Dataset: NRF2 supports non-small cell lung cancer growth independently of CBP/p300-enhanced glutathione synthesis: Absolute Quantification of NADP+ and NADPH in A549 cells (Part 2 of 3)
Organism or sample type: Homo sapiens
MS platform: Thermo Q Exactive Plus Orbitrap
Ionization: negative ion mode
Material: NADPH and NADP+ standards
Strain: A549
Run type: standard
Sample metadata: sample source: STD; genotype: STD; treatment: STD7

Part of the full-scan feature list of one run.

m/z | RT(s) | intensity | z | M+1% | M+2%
172.951 | 314 | 8.9e4 | - | - | -
412.950 | 314 | 2.6e4 | - | - | -
76.970 | 315 | 3.2e5 | - | - | -
61.988 | 315 | 9.6e5 | - | - | -
73.030 | 315 | 4.1e5 | - | - | -
156.944 | 315 | 1.2e6 | - | - | -
143.021 | 315 | 3.2e5 | - | - | -
156.057 | 315 | 2.9e5 | - | - | -
141.012 | 315 | 2.8e5 | - | - | -
225.004 | 316 | 1.4e5 | - | - | -
259.921 | 316 | 3.7e4 | - | - | -
94.981 | 316 | 1.1e6 | - | - | -
76.970 | 316 | 3.1e5 | - | - | -
217.026 | 316 | 3.3e4 | - | - | -
156.944 | 316 | 1.1e6 | - | - | -
132.982 | 317 | 4.4e5 | - | - | -
141.029 | 317 | 3.5e4 | - | - | -
216.983 | 317 | 4.0e4 | - | - | -
142.020 | 318 | 1.6e6 | - | - | -
155.002 | 318 | 3.7e5 | - | - | -
94.981 | 318 | 1.1e6 | - | - | -
132.982 | 318 | 4.2e5 | - | - | -
99.926 | 318 | 8.2e4 | - | - | -
141.012 | 319 | 2.8e5 | - | - | -
172.950 | 319 | 8.2e4 | - | - | -
141.030 | 319 | 3.9e4 | - | - | -
142.020 | 320 | 1.5e6 | - | - | -
61.988 | 320 | 9.9e5 | - | - | -
143.021 | 320 | 3.0e5 | - | - | -
172.966 | 320 | 7.8e4 | - | - | -
94.981 | 320 | 1.1e6 | - | - | -
73.030 | 320 | 4.1e5 | - | - | -
76.970 | 320 | 3.4e5 | - | - | -
141.013 | 321 | 2.6e5 | - | - | -
132.982 | 321 | 4.3e5 | - | - | -
142.020 | 322 | 1.6e6 | - | - | -
156.944 | 322 | 1.2e6 | - | - | -
141.012 | 322 | 2.9e5 | - | - | -
172.951 | 322 | 8.3e4 | - | - | -
68.996 | 323 | 1.0e5 | - | - | -
175.043 | 323 | 9.4e5 | - | - | -
448.846 | 324 | 2.8e4 | - | - | -
434.932 | 324 | 2.7e4 | - | - | -
99.007 | 325 | 2.2e5 | - | - | -
156.944 | 325 | 1.2e6 | - | - | -
76.970 | 325 | 3.3e5 | - | - | -
299.013 | 325 | 3.0e4 | - | - | -
175.043 | 325 | 1.0e6 | - | - | -
61.988 | 325 | 1.0e6 | - | - | -
73.030 | 325 | 4.2e5 | - | - | -
99.007 | 325 | 2.1e5 | - | - | -
243.033 | 325 | 4.6e4 | 3 | 41 | -
232.937 | 325 | 2.8e4 | - | - | -
132.982 | 326 | 4.4e5 | - | - | -
217.026 | 327 | 3.4e4 | - | - | -
352.929 | 327 | 5.4e4 | - | - | -
76.970 | 328 | 3.3e5 | - | - | -
141.029 | 329 | 3.8e4 | - | - | -
156.944 | 329 | 1.2e6 | - | - | -
172.966 | 329 | 7.6e4 | - | - | -
132.982 | 329 | 4.6e5 | - | - | -
232.913 | 329 | 2.8e4 | - | - | -
94.981 | 330 | 1.1e6 | - | - | -
68.996 | 330 | 1.1e5 | - | - | -
73.030 | 330 | 4.3e5 | - | - | -
94.981 | 331 | 1.0e6 | - | - | -
142.018 | 331 | 2.7e4 | - | - | -
175.043 | 332 | 9.0e5 | - | - | -
76.970 | 332 | 3.3e5 | - | - | -
141.012 | 332 | 3.0e5 | - | - | -
68.996 | 332 | 1.1e5 | - | - | -
156.944 | 333 | 1.1e6 | - | - | -
143.021 | 333 | 2.9e5 | - | - | -
216.982 | 333 | 3.5e4 | - | - | -
141.012 | 334 | 2.7e5 | - | - | -
217.023 | 334 | 3.3e4 | - | - | -
175.043 | 334 | 9.6e5 | - | - | -
132.982 | 334 | 5.0e5 | - | - | -
172.950 | 334 | 8.6e4 | - | - | -
73.030 | 335 | 4.2e5 | - | - | -
76.970 | 335 | 3.3e5 | - | - | -
94.981 | 335 | 1.1e6 | - | - | -
172.952 | 336 | 8.0e4 | - | - | -
156.944 | 337 | 1.2e6 | - | - | -
217.027 | 337 | 3.3e4 | - | - | -
132.982 | 337 | 4.3e5 | - | - | -
143.021 | 337 | 3.0e5 | - | - | -
173.962 | 337 | 3.1e4 | - | - | -
299.013 | 337 | 2.8e4 | - | - | -
73.030 | 338 | 4.2e5 | - | - | -
285.040 | 338 | 4.7e4 | - | - | -
156.944 | 339 | 1.1e6 | - | - | -
232.937 | 339 | 2.8e4 | - | - | -
272.922 | 339 | 2.7e4 | - | - | -
142.020 | 340 | 1.5e6 | - | - | -
60.020 | 340 | 4.5e4 | - | - | -
73.030 | 340 | 4.2e5 | - | - | -
68.996 | 340 | 1.2e5 | - | - | -
172.965 | 340 | 7.3e4 | - | - | -
94.981 | 340 | 1.2e6 | - | - | -
175.043 | 340 | 9.7e5 | - | - | -
76.970 | 340 | 3.1e5 | - | - | -
141.012 | 340 | 3.0e5 | - | - | -
172.951 | 340 | 8.5e4 | - | - | -
61.021 | 340 | 7.5e4 | - | - | -
442.980 | 340 | 4.6e4 | - | - | -
216.983 | 340 | 3.8e4 | - | - | -
232.913 | 340 | 3.0e4 | - | - | -
141.012 | 341 | 3.0e5 | - | - | -
99.926 | 341 | 8.5e4 | - | - | -
216.973 | 341 | 3.0e4 | - | - | -
142.020 | 342 | 1.6e6 | - | - | -
76.970 | 342 | 2.9e5 | - | - | -
99.007 | 342 | 1.9e5 | - | - | -
172.950 | 342 | 8.3e4 | - | - | -
172.966 | 343 | 8.7e4 | - | - | -
76.970 | 343 | 3.4e5 | - | - | -
143.021 | 343 | 3.2e5 | - | - | -
141.013 | 344 | 2.9e5 | - | - | -
142.020 | 344 | 1.5e6 | - | - | -
141.028 | 344 | 3.9e4 | - | - | -
217.023 | 344 | 3.7e4 | - | - | -
156.944 | 345 | 1.1e6 | - | - | -
132.982 | 345 | 4.7e5 | - | - | -
76.970 | 345 | 3.1e5 | - | - | -
216.979 | 345 | 3.0e4 | - | - | -
196.903 | 346 | 2.8e4 | - | - | -
156.944 | 347 | 1.1e6 | - | - | -
173.961 | 347 | 3.8e4 | - | - | -
142.020 | 347 | 1.5e6 | - | - | -
76.970 | 347 | 3.2e5 | - | - | -
94.981 | 348 | 1.2e6 | - | - | -
61.021 | 348 | 6.1e4 | - | - | -
60.020 | 349 | 4.5e4 | - | - | -
156.944 | 349 | 1.1e6 | - | - | -
143.021 | 349 | 3.0e5 | - | - | -
172.965 | 350 | 7.4e4 | - | - | -
61.988 | 350 | 9.8e5 | - | - | -
138.988 | 350 | 4.8e4 | - | - | -
271.925 | 350 | 2.7e4 | - | - | -
142.020 | 350 | 1.5e6 | - | - | -
419.089 | 350 | 1.1e6 | 1 | 26 | 4
175.043 | 350 | 9.0e5 | - | - | -
76.970 | 351 | 3.2e5 | - | - | -
68.996 | 351 | 1.1e5 | - | - | -
209.041 | 352 | 6.2e4 | - | - | -
156.944 | 352 | 1.0e6 | - | - | -
73.030 | 352 | 4.0e5 | - | - | -
132.982 | 353 | 4.8e5 | - | - | -
141.012 | 353 | 3.3e5 | - | - | -
172.950 | 353 | 8.2e4 | - | - | -
94.981 | 353 | 1.1e6 | - | - | -
76.970 | 353 | 3.3e5 | - | - | -
375.099 | 353 | 3.0e4 | - | - | -
73.030 | 354 | 4.1e5 | - | - | -
172.966 | 354 | 7.3e4 | - | - | -
156.944 | 354 | 1.1e6 | - | - | -
217.026 | 355 | 3.5e4 | - | - | -
141.004 | 355 | 2.7e4 | - | - | -
61.988 | 355 | 9.9e5 | - | - | -
175.043 | 355 | 9.2e5 | - | - | -
73.030 | 355 | 4.1e5 | - | - | -
172.951 | 355 | 8.8e4 | - | - | -
76.970 | 356 | 3.3e5 | - | - | -
99.007 | 356 | 2.0e5 | - | - | -
202.030 | 356 | 2.8e4 | - | - | -
96.978 | 357 | 3.2e4 | - | - | -
216.977 | 357 | 2.7e4 | - | - | -
172.951 | 358 | 8.4e4 | - | - | -
156.944 | 358 | 1.1e6 | - | - | -
173.961 | 358 | 4.0e4 | - | - | -
94.981 | 358 | 1.1e6 | - | - | -
73.030 | 358 | 3.8e5 | - | - | -
232.937 | 358 | 2.7e4 | - | - | -
141.023 | 359 | 2.5e5 | - | - | -
132.982 | 359 | 4.4e5 | 1 | 3 | -
141.033 | 359 | 3.4e4 | - | - | -
217.034 | 359 | 3.2e4 | - | - | -
142.020 | 360 | 1.6e6 | - | - | -
73.030 | 360 | 4.1e5 | - | - | -
175.043 | 361 | 1.0e6 | - | - | -
61.988 | 361 | 9.8e5 | - | - | -
99.007 | 361 | 2.3e5 | - | - | -
89.025 | 361 | 1.5e5 | - | - | -
172.950 | 361 | 8.3e4 | - | - | -
720.949 | 361 | 2.6e4 | - | - | -
202.030 | 361 | 2.8e4 | - | - | -
141.012 | 362 | 3.0e5 | - | - | -
141.028 | 362 | 3.9e4 | - | - | -
216.979 | 362 | 3.8e4 | - | - | -
217.029 | 362 | 2.8e4 | - | - | -
371.539 | 362 | 1.0e5 | - | - | -
172.951 | 362 | 7.7e4 | - | - | -
172.952 | 363 | 7.3e4 | - | - | -
96.978 | 363 | 3.5e4 | - | - | -
372.040 | 363 | 3.1e4 | - | - | -
330.947 | 363 | 7.1e4 | - | - | -
173.961 | 363 | 3.5e4 | - | - | -
524.983 | 364 | 2.6e4 | - | - | -
521.008 | 364 | 1.4e5 | - | - | -
299.013 | 364 | 2.9e4 | - | - | -
156.944 | 365 | 1.3e6 | - | - | -
175.043 | 365 | 9.7e5 | - | - | -
143.021 | 365 | 3.2e5 | - | - | -
141.012 | 365 | 2.8e5 | - | - | -
542.990 | 365 | 2.9e4 | - | - | -
73.030 | 366 | 3.9e5 | - | - | -
94.981 | 367 | 1.1e6 | - | - | -
308.984 | 367 | 2.8e4 | - | - | -
142.020 | 367 | 1.5e6 | - | - | -
155.947 | 368 | 1.6e6 | - | - | -
141.012 | 368 | 2.8e5 | - | - | -
60.020 | 368 | 4.1e4 | - | - | -
73.030 | 368 | 4.0e5 | - | - | -
217.026 | 368 | 3.7e4 | - | - | -
143.021 | 370 | 2.9e5 | - | - | -
172.950 | 370 | 7.7e4 | - | - | -
172.965 | 370 | 6.5e4 | - | - | -
132.982 | 370 | 4.7e5 | - | - | -
141.012 | 370 | 2.8e5 | - | - | -
285.040 | 371 | 2.7e4 | - | - | -
172.952 | 371 | 7.6e4 | - | - | -
202.030 | 371 | 3.9e4 | - | - | -
175.043 | 372 | 9.8e5 | - | - | -
155.002 | 372 | 3.7e5 | - | - | -
76.970 | 372 | 3.1e5 | - | - | -
94.981 | 372 | 1.1e6 | - | - | -
61.988 | 372 | 9.9e5 | - | - | -
299.013 | 372 | 2.6e4 | - | - | -
172.968 | 373 | 2.8e4 | - | - | -
175.043 | 374 | 9.3e5 | - | - | -
116.929 | 374 | 2.5e5 | - | - | -
172.966 | 374 | 7.0e4 | - | - | -
419.089 | 375 | 4.8e5 | - | - | -
142.020 | 376 | 1.6e6 | 1 | 19 | -
141.012 | 376 | 3.1e5 | - | - | -
61.021 | 376 | 5.8e4 | - | - | -
173.962 | 376 | 3.4e4 | - | - | -
154.958 | 376 | 2.6e4 | - | - | -
216.967 | 376 | 2.7e4 | - | - | -
94.981 | 377 | 1.1e6 | - | - | -
61.988 | 377 | 9.8e5 | - | - | -
73.030 | 377 | 4.2e5 | - | - | -
216.982 | 377 | 4.2e4 | - | - | -
157.036 | 377 | 3.3e4 | - | - | -
61.988 | 378 | 1.0e6 | - | - | -
132.982 | 378 | 4.4e5 | - | - | -
141.012 | 378 | 2.9e5 | - | - | -
141.013 | 378 | 2.8e5 | - | - | -
141.029 | 378 | 4.2e4 | - | - | -
73.030 | 378 | 4.2e5 | - | - | -
76.970 | 378 | 3.0e5 | - | - | -
172.965 | 378 | 7.6e4 | - | - | -
232.937 | 378 | 2.7e4 | - | - | -
173.961 | 379 | 3.3e4 | - | - | -
94.981 | 379 | 1.1e6 | - | - | -
76.970 | 380 | 3.2e5 | - | - | -
172.950 | 380 | 8.9e4 | - | - | -
76.970 | 381 | 3.1e5 | - | - | -
172.965 | 381 | 6.7e4 | - | - | -
60.020 | 381 | 3.4e4 | - | - | -
156.944 | 381 | 1.1e6 | - | - | -
132.982 | 381 | 4.6e5 | - | - | -
94.981 | 382 | 1.1e6 | - | - | -
172.950 | 382 | 9.0e4 | - | - | -
172.966 | 382 | 6.8e4 | - | - | -
447.084 | 382 | 3.4e4 | - | - | -
232.967 | 382 | 2.8e4 | - | - | -
175.043 | 383 | 9.7e5 | - | - | -
216.978 | 383 | 3.0e4 | - | - | -
61.988 | 383 | 9.6e5 | - | - | -
73.030 | 383 | 4.2e5 | - | - | -
216.983 | 383 | 4.3e4 | - | - | -
141.012 | 384 | 3.0e5 | - | - | -
89.025 | 385 | 1.5e5 | - | - | -
173.962 | 385 | 3.2e4 | - | - | -
61.988 | 385 | 9.7e5 | - | - | -
143.021 | 385 | 2.9e5 | - | - | -
117.020 | 385 | 7.5e4 | - | - | -
209.041 | 385 | 5.0e4 | - | - | -
141.013 | 386 | 2.8e5 | 1 | 5 | -
217.026 | 386 | 2.9e4 | - | - | -
132.982 | 387 | 4.5e5 | 1 | 3 | -
155.002 | 387 | 3.7e5 | - | - | -
94.981 | 387 | 1.2e6 | - | - | -
154.941 | 387 | 1.3e5 | - | - | -
216.981 | 387 | 4.1e4 | - | - | -
76.970 | 388 | 3.5e5 | - | - | -
73.030 | 388 | 4.4e5 | - | - | -
61.988 | 389 | 9.9e5 | - | - | -
243.033 | 389 | 4.4e4 | 3 | 45 | -
216.982 | 389 | 4.3e4 | - | - | -
94.981 | 389 | 1.1e6 | - | - | -
141.012 | 389 | 2.7e5 | 1 | 9 | -
76.970 | 390 | 2.9e5 | - | - | -
217.034 | 390 | 2.7e4 | - | - | -
73.030 | 391 | 4.2e5 | - | - | -
172.966 | 391 | 6.5e4 | - | - | -
155.002 | 392 | 4.1e5 | - | - | -
141.012 | 392 | 3.0e5 | - | - | -
216.973 | 392 | 3.6e4 | - | - | -
154.942 | 393 | 1.2e5 | - | - | -
703.005 | 393 | 2.7e4 | - | - | -
155.947 | 393 | 1.5e6 | - | - | -
60.019 | 393 | 7.9e4 | - | - | -
196.903 | 394 | 2.7e4 | - | - | -
156.944 | 395 | 1.1e6 | - | - | -
94.981 | 395 | 1.1e6 | - | - | -
61.988 | 395 | 9.9e5 | - | - | -
73.030 | 395 | 4.1e5 | - | - | -
172.966 | 395 | 7.1e4 | - | - | -
99.007 | 395 | 2.0e5 | - | - | -
76.970 | 396 | 3.4e5 | - | - | -
243.368 | 396 | 2.7e4 | - | - | -
156.944 | 396 | 1.2e6 | - | - | -
175.043 | 396 | 9.7e5 | - | - | -
141.012 | 396 | 2.8e5 | - | - | -
217.023 | 396 | 4.9e4 | - | - | -
142.020 | 397 | 1.6e6 | - | - | -
172.951 | 397 | 8.2e4 | - | - | -
173.962 | 397 | 3.2e4 | - | - | -
77.970 | 397 | 2.7e4 | - | - | -
143.021 | 397 | 3.1e5 | - | - | -
410.585 | 397 | 4.6e4 | - | - | -
76.970 | 398 | 3.0e5 | - | - | -
156.944 | 398 | 1.0e6 | - | - | -
73.030 | 398 | 4.0e5 | - | - | -
155.002 | 398 | 4.0e5 | - | - | -
172.965 | 399 | 7.4e4 | - | - | -
216.973 | 399 | 2.9e4 | - | - | -
496.988 | 400 | 4.7e4 | - | - | -
94.981 | 400 | 1.1e6 | - | - | -
299.013 | 401 | 2.8e4 | - | - | -
61.988 | 401 | 9.7e5 | - | - | -
76.970 | 401 | 2.9e5 | - | - | -
175.043 | 402 | 9.3e5 | - | - | -
141.012 | 402 | 3.1e5 | - | - | -
156.944 | 402 | 1.1e6 | - | - | -
216.980 | 403 | 2.9e4 | - | - | -
61.988 | 403 | 9.8e5 | - | - | -
156.944 | 404 | 1.0e6 | - | - | -
176.989 | 404 | 3.0e4 | - | - | -
76.970 | 404 | 3.1e5 | - | - | -
172.951 | 404 | 7.4e4 | - | - | -
143.021 | 405 | 2.9e5 | - | - | -
172.966 | 405 | 6.5e4 | - | - | -
94.981 | 405 | 1.0e6 | - | - | -
141.030 | 405 | 3.2e4 | - | - | -
217.027 | 405 | 2.9e4 | - | - | -
141.006 | 406 | 4.8e4 | - | - | -
216.982 | 406 | 4.8e4 | - | - | -
132.982 | 407 | 4.4e5 | 1 | 4 | -
76.970 | 407 | 3.0e5 | - | - | -
141.034 | 407 | 2.9e4 | - | - | -
216.967 | 407 | 2.6e4 | - | - | -
94.981 | 407 | 1.1e6 | - | - | -
156.944 | 407 | 1.1e6 | - | - | -
175.043 | 407 | 9.7e5 | - | - | -
172.966 | 407 | 7.2e4 | - | - | -
132.982 | 408 | 4.3e5 | - | - | -
94.981 | 410 | 1.1e6 | - | - | -
73.030 | 410 | 4.3e5 | - | - | -
76.970 | 410 | 3.1e5 | - | - | -
141.013 | 410 | 2.9e5 | - | - | -
68.996 | 410 | 1.3e5 | - | - | -
202.029 | 410 | 3.4e4 | - | - | -
156.944 | 410 | 1.1e6 | - | - | -
172.950 | 410 | 7.0e4 | - | - | -
217.026 | 410 | 3.2e4 | - | - | -
458.000 | 411 | 5.4e4 | - | - | -
143.021 | 411 | 2.9e5 | - | - | -
156.944 | 412 | 1.0e6 | - | - | -
61.988 | 412 | 1.0e6 | - | - | -
141.012 | 412 | 3.1e5 | 1 | 4 | -
60.020 | 412 | 4.4e4 | - | - | -
141.012 | 413 | 3.2e5 | - | - | -
154.941 | 413 | 1.3e5 | - | - | -
172.951 | 413 | 8.8e4 | - | - | -
173.962 | 413 | 3.0e4 | - | - | -
142.020 | 413 | 1.6e6 | - | - | -
155.002 | 413 | 4.0e5 | - | - | -
96.978 | 413 | 3.2e4 | - | - | -
172.966 | 414 | 6.0e4 | - | - | -
76.970 | 415 | 3.1e5 | - | - | -
68.996 | 415 | 1.2e5 | - | - | -
94.981 | 416 | 1.2e6 | - | - | -
143.021 | 416 | 3.2e5 | - | - | -
132.982 | 417 | 4.5e5 | - | - | -
216.982 | 417 | 4.5e4 | - | - | -
217.026 | 417 | 3.0e4 | - | - | -
141.030 | 417 | 2.9e4 | - | - | -
73.030 | 417 | 4.4e5 | - | - | -
76.970 | 417 | 3.1e5 | - | - | -
154.942 | 417 | 1.3e5 | - | - | -
172.950 | 417 | 7.7e4 | - | - | -
172.966 | 417 | 6.8e4 | - | - | -
76.970 | 418 | 3.0e5 | - | - | -
142.020 | 419 | 1.5e6 | - | - | -
141.023 | 419 | 2.8e5 | - | - | -
172.966 | 419 | 7.0e4 | - | - | -
